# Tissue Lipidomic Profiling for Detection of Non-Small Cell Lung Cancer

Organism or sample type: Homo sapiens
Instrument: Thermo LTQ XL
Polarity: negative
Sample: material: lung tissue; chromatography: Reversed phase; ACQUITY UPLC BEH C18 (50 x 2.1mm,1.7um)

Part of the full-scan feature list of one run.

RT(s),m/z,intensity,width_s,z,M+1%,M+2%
593,209.065,3.7e4,143,-,-,-
593,147.028,3.5e4,13,-,-,-
593,167.035,3.2e4,5,-,-,-
593,162.029,3.0e4,57,-,-,-
593,283.263,3.0e4,23,-,-,-
593,147.018,2.7e4,34,-,-,-
594,765.560,1.4e5,27,-,-,-
594,1170.257,8.4e4,16,-,-,-
594,743.605,8.1e4,15,1,68,-
594,115.002,7.3e4,48,-,-,-
594,908.637,6.4e4,21,-,-,-
594,810.603,4.4e4,32,-,-,-
594,197.009,4.2e4,25,-,-,-
594,1182.285,4.2e4,12,-,-,-
594,652.513,3.6e4,33,-,-,-
594,230.031,3.3e4,36,-,-,-
594,127.038,3.0e4,22,-,-,-
594,797.959,2.9e4,14,-,-,-
594,1144.743,2.8e4,13,-,-,-
594,295.227,2.7e4,7,-,-,-
595,679.531,3.8e5,20,-,-,-
595,1181.781,6.1e4,20,-,-,-
595,1157.750,4.7e4,22,-,-,-
595,166.024,3.0e4,33,-,-,-
596,774.566,3.8e5,16,1,25,-
596,806.631,8.7e4,14,-,-,-
596,109.998,4.0e4,22,-,-,-
596,832.538,4.0e4,22,-,-,-
596,230.020,3.7e4,7,-,-,-
596,215.993,3.7e4,18,-,-,-
596,827.562,3.2e4,8,-,-,-
596,798.565,3.1e4,11,-,-,-
598,835.615,4.5e5,22,-,-,-
598,764.555,3.1e5,25,-,-,-
598,901.596,9.1e4,20,1,37,-
598,1169.755,6.6e4,13,1,90,-
598,909.641,4.0e4,27,-,-,-
598,140.024,3.1e4,14,-,-,-
599,795.637,1.6e5,21,-,-,-
599,772.585,1.4e5,21,1,39,-
